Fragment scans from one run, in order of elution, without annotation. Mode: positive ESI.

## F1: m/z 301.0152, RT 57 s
85.0060 (5), 105.0300 (7), 181.0476 (5), 185.0800 (4), 186.0930 (10), 194.0436 (4), 196.0256 (6), 204.0275 (4), 206.0231 (5), 207.0096 (5), 213.0424 (11), 218.9321 (4), 221.0573 (100), 222.0590 (23), 222.0853 (9), 222.9712 (6), 223.0506 (11), 224.0594 (5), 227.0646 (7), 232.9168 (4), 242.0368 (4), 255.0531 (4), 276.9172 (5), 277.0111 (5), 279.0004 (5), 281.0602 (7), 299.2007 (5), 301.0175 (29)

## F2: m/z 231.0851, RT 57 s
79.0244 (15), 94.0620 (26), 105.0293 (17), 135.1048 (16), 143.0717 (21), 188.1041 (20), 201.9760 (20), 206.0590 (18), 209.9831 (34), 213.0685 (15), 221.0585 (17), 231.0832 (100)

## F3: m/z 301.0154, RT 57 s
105.0166 (4), 109.0955 (2), 117.0598 (3), 127.0724 (2), 163.0756 (2), 184.0635 (2), 184.0866 (3), 185.0803 (7), 186.0210 (4), 186.0901 (17), 187.0890 (4), 187.9815 (2), 204.0274 (4), 209.0662 (2), 218.9967 (3), 221.0306 (7), 221.0574 (100), 222.0626 (9), 223.0545 (38), 237.9794 (2), 241.0929 (3), 248.0428 (3), 288.0447 (2), 301.0146 (10)

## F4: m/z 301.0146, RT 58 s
105.0359 (2), 107.0535 (2), 157.0835 (6), 158.0819 (5), 171.0699 (4), 185.0789 (11), 186.0858 (27), 187.0923 (10), 196.0517 (4), 204.0272 (5), 211.0436 (4), 215.0495 (4), 217.0844 (3), 217.1247 (4), 219.0408 (3), 220.0452 (3), 221.0571 (100), 222.0606 (17), 223.0552 (23), 224.0502 (4), 239.0875 (2), 240.0419 (3), 254.0947 (3), 257.9704 (5), 260.9637 (3), 265.0075 (4), 268.9360 (3), 301.0165 (26)

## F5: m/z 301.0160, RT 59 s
151.0076 (2), 157.0816 (8), 185.0779 (5), 186.0895 (13), 204.0300 (2), 220.0508 (3), 221.0564 (100), 222.0606 (15), 223.0535 (16), 224.0523 (2), 301.0138 (13)

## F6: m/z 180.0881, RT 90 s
109.0364 (7), 137.0499 (7), 139.9618 (6), 141.9566 (4), 147.0296 (5), 159.0682 (8), 162.0761 (15), 163.0737 (6), 164.9816 (4), 171.0847 (100), 173.0440 (6), 180.0885 (57)

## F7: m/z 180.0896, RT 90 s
81.0623 (2), 100.0323 (4), 109.0436 (5), 125.0937 (12), 126.1008 (2), 127.0479 (6), 136.1825 (3), 141.9545 (2), 143.1013 (9), 144.0618 (4), 145.0676 (4), 151.0677 (3), 157.9775 (4), 160.0614 (2), 161.0610 (3), 162.0785 (8), 163.0999 (3), 164.0645 (2), 167.0126 (3), 168.0874 (2), 171.0831 (100), 171.2158 (3), 171.9838 (3), 173.0414 (3), 173.0735 (3), 176.0221 (4), 176.7828 (4), 180.0887 (64)

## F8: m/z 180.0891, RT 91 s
107.0764 (3), 125.0906 (5), 131.0526 (4), 135.0561 (4), 137.0474 (3), 139.9628 (2), 140.9425 (3), 143.1055 (7), 144.0705 (3), 145.0082 (3), 162.0741 (3), 169.0651 (4), 171.0833 (100), 180.0891 (71)

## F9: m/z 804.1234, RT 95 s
110.8683 (4), 143.1026 (2), 183.0973 (100), 184.0995 (10), 267.1145 (2), 410.9496 (2), 411.8930 (2), 480.5259 (2), 486.9411 (2), 562.4914 (2), 593.4995 (2), 600.8751 (2), 611.5113 (3), 622.0234 (2), 644.0031 (21), 670.9838 (2), 674.0228 (2), 689.6814 (2), 709.5273 (2)

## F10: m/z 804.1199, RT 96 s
165.0820 (2), 182.9003 (3), 183.0975 (100), 184.0959 (10), 185.1101 (2), 309.0964 (2), 506.4587 (3), 554.9402 (3), 644.0024 (13), 645.0488 (5), 646.9765 (2), 711.1400 (2)

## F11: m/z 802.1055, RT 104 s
163.0672 (10), 165.0672 (6), 181.0817 (100), 182.0699 (6), 183.0961 (67), 197.0296 (6), 337.1033 (6), 378.0352 (13), 395.9625 (5), 411.0825 (7), 423.7852 (8), 427.9837 (6), 482.7902 (6), 512.8792 (10), 553.1431 (8), 579.9602 (6), 591.4624 (13), 615.9178 (10), 616.9221 (7), 644.0211 (22), 653.7800 (6), 655.8390 (11), 667.9068 (7), 679.7674 (7), 683.1194 (7), 705.9736 (8), 706.9927 (11), 792.4765 (8)

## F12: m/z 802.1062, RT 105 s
181.0807 (100), 182.0921 (8), 182.9581 (6), 183.0976 (54), 233.0808 (5), 287.1240 (6), 296.9547 (7), 342.9109 (4), 405.0202 (5), 419.0360 (5), 419.4361 (4), 421.9036 (6), 432.8317 (5), 458.8173 (4), 490.0963 (8), 526.0502 (6), 574.0324 (5), 582.9882 (5), 597.2139 (5), 599.9678 (6), 622.0422 (15), 624.7599 (4), 644.0312 (19), 644.1054 (6), 652.0436 (5), 661.9269 (5), 709.9949 (8), 728.0920 (5)

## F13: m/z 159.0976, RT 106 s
84.0092 (7), 93.0136 (7), 97.0607 (24), 106.9890 (10), 116.9553 (5), 123.0749 (6), 131.9748 (5), 133.0642 (8), 139.0484 (5), 141.0885 (100), 141.9571 (6), 146.9605 (5), 153.0480 (7), 159.0981 (16)

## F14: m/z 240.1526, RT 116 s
89.0540 (96), 91.0592 (6), 105.0279 (10), 106.9210 (3), 123.0467 (4), 133.0842 (100), 136.1076 (4), 140.0519 (3), 149.0573 (5), 151.0948 (7), 163.0707 (7), 167.9654 (5), 176.9690 (4), 177.1080 (9), 179.0872 (4), 181.0558 (5), 183.0985 (3), 195.1233 (7), 195.1572 (6), 201.9188 (5), 205.0553 (3), 216.9176 (5), 229.0717 (5), 240.1539 (17)

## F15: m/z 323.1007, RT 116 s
105.0318 (12), 145.0139 (5), 149.0097 (6), 149.0814 (8), 163.0260 (8), 182.9975 (6), 189.0416 (16), 226.9511 (6), 230.9735 (9), 233.0594 (14), 244.1499 (10), 246.9765 (7), 251.0766 (28), 259.0874 (12), 265.1418 (5), 277.0526 (5), 277.0971 (100), 278.1025 (10), 288.1274 (8), 289.0952 (7), 294.9125 (5), 295.1102 (10), 321.0925 (7), 321.1406 (8)

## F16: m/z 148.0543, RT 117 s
105.0309 (100), 124.0398 (49), 130.0463 (37), 146.0437 (34)

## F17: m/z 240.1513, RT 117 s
87.0370 (3), 89.0551 (100), 90.0560 (4), 105.0278 (2), 107.0669 (8), 133.0830 (74), 151.0956 (16), 159.0474 (3), 163.0727 (5), 177.1096 (30), 178.1173 (4), 179.9875 (3), 181.0354 (2), 195.0501 (4), 195.1249 (7), 202.0867 (3), 221.1377 (4), 240.1507 (8)

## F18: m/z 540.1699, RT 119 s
175.1237 (5), 197.0783 (5), 223.1480 (5), 225.1091 (18), 261.0809 (5), 301.0601 (5), 302.7332 (5), 303.0833 (100), 304.0907 (17), 305.0858 (4), 317.1361 (6), 333.0923 (4), 337.1056 (80), 338.1020 (15), 357.9940 (5), 359.1745 (6), 371.0103 (5), 374.6546 (4), 378.1016 (4), 412.0418 (5), 418.1241 (7), 435.1255 (23), 436.1412 (10), 441.1311 (6), 463.0247 (5), 480.0905 (5), 493.8991 (4), 509.1199 (5)

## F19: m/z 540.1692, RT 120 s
105.0328 (5), 151.0336 (7), 153.0517 (8), 200.0570 (7), 207.0684 (10), 225.1109 (10), 243.0596 (6), 269.0330 (5), 295.0808 (6), 303.0853 (100), 304.0913 (32), 307.1580 (6), 320.9019 (5), 329.0856 (5), 337.1047 (79), 338.1115 (9), 338.8533 (8), 339.1122 (6), 355.0456 (5), 362.1698 (7), 388.8990 (5), 420.0184 (5), 435.1246 (43), 441.0650 (6), 441.1568 (5), 477.0940 (6), 501.8852 (11), 531.9900 (6)

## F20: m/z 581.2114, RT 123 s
139.0327 (7), 163.0342 (7), 164.9191 (5), 179.0299 (5), 229.0198 (5), 252.0926 (7), 267.1248 (8), 267.1564 (8), 268.1248 (7), 269.9700 (6), 283.0262 (5), 303.0850 (100), 304.0854 (14), 330.1049 (6), 337.1039 (32), 338.1098 (7), 342.0942 (6), 351.1512 (5), 366.1390 (9), 381.0114 (6), 385.9515 (6), 411.1127 (8), 412.1186 (11), 434.1141 (7), 435.1286 (22), 487.5472 (7), 505.0908 (5), 508.0594 (5)

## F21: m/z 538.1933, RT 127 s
139.0314 (4), 151.0365 (4), 225.1099 (16), 285.0732 (3), 303.0862 (100), 304.0897 (17), 337.0542 (4), 337.1058 (92), 338.1083 (16), 339.1014 (3), 435.1303 (20), 436.1246 (5), 538.1893 (4)

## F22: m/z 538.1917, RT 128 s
151.0336 (3), 223.0933 (3), 225.1060 (5), 303.0395 (2), 303.0876 (35), 304.0914 (9), 337.1038 (100), 338.1089 (18), 339.1051 (3), 365.1461 (2), 435.1264 (8), 538.1935 (2)

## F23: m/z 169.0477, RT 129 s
81.0634 (4), 99.0333 (3), 109.0236 (16), 109.0616 (4), 110.9599 (2), 111.0025 (2), 111.0360 (4), 123.0838 (5), 126.0273 (16), 129.0208 (2), 138.0434 (3), 141.0520 (51), 142.0564 (6), 148.0133 (2), 151.0518 (4), 151.0732 (18), 152.0770 (2), 153.0203 (2), 154.9401 (4), 155.1095 (3), 160.0516 (6), 169.0455 (100)

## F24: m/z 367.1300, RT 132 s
110.0546 (3), 132.0047 (3), 167.0562 (3), 203.0540 (3), 233.0704 (4), 234.0674 (3), 247.0839 (3), 250.1568 (4), 251.0802 (4), 252.0482 (3), 259.0592 (3), 277.0911 (3), 286.1174 (3), 291.1391 (3), 294.1028 (3), 319.1210 (3), 321.1216 (36), 322.1192 (3), 324.2010 (3), 325.2045 (4), 333.2726 (3), 338.9720 (3), 347.1670 (5), 348.0976 (3), 349.1768 (3), 361.8878 (3), 365.1361 (100), 365.1717 (29)

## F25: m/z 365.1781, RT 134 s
137.0555 (2), 149.0813 (3), 165.0775 (2), 167.9741 (2), 168.9777 (2), 181.0478 (4), 233.0742 (2), 238.0867 (3), 239.1156 (2), 243.1030 (5), 251.1134 (2), 255.0382 (2), 271.0481 (2), 303.2292 (3), 304.0721 (2), 304.1783 (2), 307.0323 (2), 319.0500 (2), 321.1277 (5), 331.0761 (2), 334.1065 (3), 337.0657 (2), 345.1770 (2), 347.1659 (27), 348.1674 (3), 350.1833 (3), 363.1601 (2), 365.1778 (100)

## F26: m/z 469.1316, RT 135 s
120.9553 (10), 137.0561 (8), 225.1164 (8), 228.1309 (11), 229.0756 (8), 231.0344 (9), 233.0799 (9), 239.0000 (8), 241.1398 (11), 261.1075 (13), 298.0927 (10), 327.0714 (8), 329.0836 (17), 337.1446 (12), 338.1286 (8), 355.0701 (10), 359.1075 (11), 367.0954 (7), 369.1168 (10), 394.1117 (8), 407.1256 (10), 425.1425 (7), 427.0961 (8), 452.1378 (10), 458.9496 (7), 467.1460 (13), 467.2099 (9), 469.1374 (100)

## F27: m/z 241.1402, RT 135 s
83.0455 (6), 162.9955 (5), 164.0748 (6), 166.0861 (7), 168.0448 (6), 178.9524 (6), 182.0896 (10), 189.0425 (6), 189.9793 (15), 195.0305 (6), 199.0270 (6), 200.8881 (5), 207.0977 (5), 207.1335 (5), 210.1375 (6), 217.0146 (7), 223.0374 (6), 223.1428 (8), 235.0406 (6), 237.0464 (5), 241.1391 (100)

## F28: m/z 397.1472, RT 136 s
164.0837 (3), 165.0859 (4), 170.0994 (5), 183.1227 (3), 188.1031 (4), 193.0471 (3), 205.0433 (4), 211.0962 (3), 213.0343 (3), 231.0916 (3), 232.0974 (4), 234.0831 (4), 235.0943 (10), 252.1249 (4), 253.1004 (5), 283.1034 (3), 283.1538 (3), 286.1479 (3), 288.0863 (5), 294.1973 (5), 298.1258 (3), 312.1987 (4), 327.0612 (4), 337.1057 (6), 344.0111 (3), 367.0033 (3), 395.1006 (5), 397.1463 (100)

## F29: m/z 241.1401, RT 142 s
99.0361 (3), 105.0301 (4), 123.0815 (2), 124.0349 (3), 126.0516 (6), 153.0860 (7), 159.9610 (4), 165.0871 (3), 165.9699 (4), 166.0873 (3), 177.0857 (6), 178.0552 (4), 181.1187 (2), 189.0935 (4), 189.1428 (2), 201.0018 (5), 207.1383 (3), 216.9416 (3), 217.0378 (3), 221.0733 (4), 223.0993 (4), 225.1463 (5), 226.0717 (4), 239.0905 (3), 239.1292 (8), 241.1403 (100)

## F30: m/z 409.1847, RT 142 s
121.0976 (9), 132.0958 (6), 161.1267 (6), 181.0822 (7), 184.0733 (7), 185.0380 (6), 187.0763 (6), 209.0424 (6), 227.1406 (6), 233.0762 (7), 241.1406 (9), 249.0672 (8), 265.1513 (6), 273.1743 (8), 285.0667 (8), 296.0967 (11), 313.0926 (6), 324.0298 (8), 329.0281 (7), 345.9590 (9), 355.0455 (6), 360.1017 (8), 386.0911 (13), 391.1510 (7), 391.2008 (10), 392.1410 (6), 407.1841 (16), 409.1836 (100)

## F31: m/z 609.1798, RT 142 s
135.0450 (4), 181.0517 (6), 249.1146 (4), 259.0511 (3), 267.0817 (8), 267.1230 (4), 287.0409 (3), 296.1392 (3), 297.1339 (3), 299.0970 (4), 337.1124 (6), 345.0746 (4), 349.1536 (4), 365.1339 (10), 370.0822 (3), 441.2411 (3), 441.6789 (3), 452.1639 (3), 485.1540 (3), 571.4980 (3), 575.2437 (3), 605.2534 (3), 605.7581 (3), 606.1625 (5), 606.2214 (27), 606.6797 (3), 607.2206 (7), 609.1769 (100)

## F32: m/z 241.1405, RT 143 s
83.0389 (8), 93.0648 (7), 105.0604 (5), 123.0758 (11), 125.0578 (6), 126.0515 (31), 126.1044 (5), 145.0817 (5), 149.0938 (8), 151.0707 (6), 160.8299 (6), 177.0927 (7), 187.0754 (5), 187.1102 (11), 189.1177 (5), 192.9765 (6), 195.0618 (10), 197.0456 (6), 197.1269 (10), 205.1154 (5), 206.0176 (5), 213.0809 (5), 223.0005 (6), 223.1051 (8), 232.0927 (8), 234.1136 (5), 235.0124 (7), 241.1396 (100)

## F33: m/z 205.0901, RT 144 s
83.0455 (8), 95.0830 (7), 133.9658 (7), 134.9891 (6), 139.0515 (5), 141.0893 (4), 151.0708 (12), 159.0996 (6), 161.0582 (5), 161.1330 (5), 169.0875 (11), 172.0988 (4), 176.0324 (6), 177.1658 (4), 183.0814 (5), 186.9516 (5), 187.0954 (33), 189.1237 (5), 195.7676 (5), 205.0900 (100)

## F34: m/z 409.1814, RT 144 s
104.0640 (3), 127.0328 (3), 165.0529 (3), 180.0633 (4), 209.0800 (11), 209.1104 (3), 223.0876 (5), 225.0379 (6), 226.0556 (3), 231.1105 (4), 235.0953 (3), 242.9757 (3), 243.0574 (3), 246.1558 (5), 249.1089 (8), 250.1123 (5), 253.0833 (4), 288.0482 (5), 296.1981 (3), 308.1087 (4), 349.1868 (9), 385.0150 (4), 387.1642 (3), 391.0761 (5), 407.0107 (3), 407.0880 (5), 407.1881 (84), 409.1848 (100)

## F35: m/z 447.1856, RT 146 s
153.0535 (4), 163.0704 (4), 167.0689 (4), 184.1173 (4), 189.0532 (4), 193.0998 (8), 207.0940 (4), 217.1216 (4), 235.0985 (4), 235.1354 (5), 247.1311 (11), 261.1140 (9), 263.0762 (4), 265.1399 (45), 266.1468 (11), 267.1891 (4), 274.1236 (5), 283.1700 (4), 285.1293 (9), 350.0674 (4), 352.9642 (5), 353.1026 (6), 363.0028 (4), 373.0178 (4), 397.9566 (4), 429.1469 (4), 445.2138 (7), 447.1838 (100)

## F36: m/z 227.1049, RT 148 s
101.0811 (3), 106.0402 (3), 109.0631 (3), 113.0537 (3), 145.0101 (4), 151.0761 (4), 151.1101 (6), 153.0819 (4), 162.0962 (5), 163.9443 (3), 165.1241 (3), 169.0697 (3), 172.9463 (4), 179.9785 (3), 180.1060 (4), 183.0754 (8), 186.9462 (6), 190.1243 (4), 191.1028 (4), 195.0283 (3), 197.0623 (3), 203.0246 (5), 205.0890 (16), 211.0898 (3), 211.1271 (3), 219.0454 (4), 225.0777 (4), 227.1036 (100)

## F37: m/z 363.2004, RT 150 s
141.0845 (6), 151.0864 (6), 153.0849 (5), 155.0663 (7), 158.0817 (6), 164.0368 (4), 164.0795 (8), 168.1035 (6), 181.0354 (5), 181.0508 (5), 200.0456 (5), 216.9883 (4), 228.0307 (5), 231.1394 (6), 239.1027 (6), 241.0174 (4), 242.0628 (8), 249.1107 (5), 258.1165 (5), 285.1124 (8), 294.0867 (6), 295.1487 (6), 305.1123 (4), 317.0739 (5), 325.1017 (6), 333.9730 (5), 361.1619 (6), 363.1952 (100)

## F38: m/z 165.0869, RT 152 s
105.0277 (21), 106.0324 (8), 123.1105 (7), 141.9792 (7), 150.0534 (8), 165.0874 (100)

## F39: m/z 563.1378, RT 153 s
145.0443 (4), 181.0461 (5), 207.0882 (4), 249.0719 (14), 249.1180 (4), 265.1398 (5), 271.1385 (8), 275.0104 (4), 277.0639 (7), 307.1221 (5), 323.1410 (4), 337.1025 (42), 337.1407 (7), 338.1026 (9), 339.1162 (8), 365.0851 (21), 365.1390 (4), 373.0089 (7), 387.1331 (41), 389.1529 (6), 398.1437 (6), 404.1480 (6), 405.1453 (4), 472.4302 (4), 474.0859 (4), 477.7410 (4), 527.1556 (5), 563.1373 (100)

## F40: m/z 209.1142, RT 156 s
99.0407 (12), 105.0258 (7), 107.0803 (4), 113.0281 (5), 121.0977 (6), 123.0768 (13), 133.0972 (10), 135.0736 (5), 138.0516 (5), 138.0892 (5), 139.1042 (7), 147.0925 (4), 149.0560 (20), 149.1301 (5), 153.0887 (5), 167.0629 (4), 167.1363 (4), 191.0562 (5), 191.1013 (4), 192.1455 (5), 193.0807 (5), 209.1140 (100)

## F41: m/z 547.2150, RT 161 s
166.0607 (2), 181.0469 (2), 231.0962 (1), 233.0782 (3), 236.0736 (2), 249.1088 (2), 265.1446 (2), 267.1591 (2), 282.0944 (2), 283.1586 (2), 284.0854 (2), 284.1619 (2), 286.1367 (2), 291.1177 (2), 307.1531 (4), 309.0787 (2), 309.1378 (2), 316.1733 (2), 319.1193 (2), 321.1107 (2), 323.1570 (2), 336.0938 (1), 337.1053 (20), 338.1139 (5), 343.1256 (2), 416.1583 (1), 456.0945 (2), 547.2151 (100)

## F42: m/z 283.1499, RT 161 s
95.0449 (10), 98.9718 (19), 121.0119 (8), 121.0401 (8), 123.0382 (54), 137.0584 (17), 156.0072 (17), 164.0629 (8), 169.0137 (11), 177.0001 (8), 182.0715 (8), 184.0738 (10), 201.0864 (8), 203.0642 (11), 219.0174 (8), 245.1241 (8), 245.1523 (8), 261.0643 (9), 263.1541 (16), 264.1407 (16), 264.1693 (12), 265.1118 (10), 265.1421 (22), 266.1406 (8), 270.0983 (8), 273.0928 (10), 281.1459 (12), 283.1499 (100)

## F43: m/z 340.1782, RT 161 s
100.9426 (2), 105.0268 (2), 112.0753 (2), 125.0890 (2), 134.0874 (2), 139.1057 (2), 140.0557 (2), 147.0767 (2), 153.0736 (2), 161.0103 (2), 163.0749 (8), 181.0464 (8), 213.0043 (2), 231.0875 (2), 239.1414 (2), 240.0777 (2), 258.1600 (2), 263.1353 (2), 267.1609 (5), 271.1276 (2), 297.0985 (2), 299.1054 (2), 321.1672 (2), 322.0445 (2), 322.1350 (2), 338.1057 (23), 338.1698 (4), 340.1780 (100)

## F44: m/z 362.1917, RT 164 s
89.0543 (2), 127.1003 (2), 145.0660 (2), 151.0735 (2), 153.0872 (2), 163.0784 (2), 165.1044 (2), 166.0863 (2), 167.0418 (3), 181.0470 (2), 202.0915 (2), 217.0953 (2), 234.0981 (2), 244.0933 (2), 255.1064 (2), 258.1041 (2), 265.0878 (2), 278.0430 (2), 282.0816 (2), 310.0699 (2), 315.1575 (2), 318.2140 (2), 320.1815 (2), 326.1264 (2), 342.2245 (2), 359.6888 (3), 360.1961 (4), 362.1918 (100)

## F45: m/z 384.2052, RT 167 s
102.0625 (4), 105.0672 (4), 131.0772 (3), 145.0671 (3), 163.0748 (3), 169.0522 (4), 169.0885 (3), 173.1007 (4), 181.0458 (5), 240.0567 (4), 249.1620 (3), 268.0848 (5), 275.0717 (4), 281.1320 (3), 290.1068 (3), 312.0895 (4), 336.1747 (4), 337.0936 (3), 339.1410 (4), 347.1435 (3), 361.7173 (3), 367.2014 (4), 373.2187 (5), 373.7274 (4), 381.6940 (3), 382.1960 (12), 382.2292 (7), 384.2062 (100)

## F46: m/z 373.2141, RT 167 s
89.0529 (5), 95.0808 (2), 109.0956 (11), 123.0781 (3), 125.0919 (3), 127.1099 (4), 133.0971 (9), 135.1132 (33), 137.0995 (2), 144.0781 (5), 149.0571 (2), 151.1031 (3), 151.1494 (6), 161.0989 (3), 166.0908 (5), 175.1456 (11), 176.1492 (5), 179.0681 (3), 193.1565 (38), 211.1323 (2), 211.1673 (100), 212.1697 (14), 221.1377 (4), 247.0588 (3), 269.0888 (3), 270.0242 (3), 276.1514 (3), 370.1822 (2)

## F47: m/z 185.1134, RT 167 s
95.0426 (10), 107.0459 (6), 127.9619 (12), 144.0623 (6), 145.0632 (33), 147.0302 (6), 149.0428 (6), 151.0990 (7), 158.9681 (7), 159.9651 (8), 161.9657 (7), 163.0975 (9), 181.1209 (6), 185.1124 (100)

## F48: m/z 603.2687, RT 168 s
227.0591 (5), 245.0676 (10), 263.0800 (10), 415.1638 (100), 416.1678 (21), 417.1626 (4), 433.1739 (4)

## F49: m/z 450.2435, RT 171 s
89.0529 (2), 133.0820 (2), 144.0772 (3), 152.0544 (1), 166.0861 (2), 177.1108 (3), 188.1015 (4), 197.1019 (1), 210.1183 (3), 225.1391 (1), 226.1111 (1), 232.1322 (2), 254.1333 (1), 265.1380 (2), 274.0378 (2), 317.1788 (1), 317.2401 (1), 334.0283 (1), 406.6705 (1), 429.7124 (1), 439.2516 (2), 439.7499 (2), 440.7859 (1), 447.2318 (4), 447.7416 (4), 448.2465 (2), 448.7366 (2), 450.2445 (100)

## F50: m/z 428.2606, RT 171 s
80.0513 (11), 89.0540 (57), 111.0745 (11), 121.0952 (6), 124.0775 (29), 133.0836 (100), 155.0975 (30), 164.1085 (15), 169.0791 (6), 177.1110 (62), 181.0444 (8), 195.1195 (8), 209.1193 (12), 221.1363 (17), 247.1071 (6), 259.0879 (8), 261.0353 (8), 267.1610 (10), 316.0539 (8), 316.1188 (7), 323.1157 (7), 327.2131 (7), 356.2356 (6), 365.1086 (7), 387.0882 (6), 409.1849 (7), 426.1713 (6), 426.2390 (12)

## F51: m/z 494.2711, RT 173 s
87.0439 (1), 89.0537 (2), 102.0636 (1), 107.0638 (1), 133.0803 (2), 144.0737 (2), 151.0380 (7), 166.0811 (1), 167.0679 (1), 177.1074 (2), 185.0770 (2), 188.1032 (3), 210.1173 (1), 265.1338 (2), 269.1415 (1), 283.1491 (1), 283.1830 (2), 292.0833 (1), 295.0953 (1), 313.0847 (3), 477.2842 (1), 483.2702 (1), 483.7746 (2), 483.8085 (1), 491.2603 (6), 491.7693 (5), 492.2805 (2), 494.2715 (100)

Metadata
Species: Homo sapiens
Acquired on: maXis
Run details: clinical group: healthy; material: skin
Title: DrugMetabolism
Tags: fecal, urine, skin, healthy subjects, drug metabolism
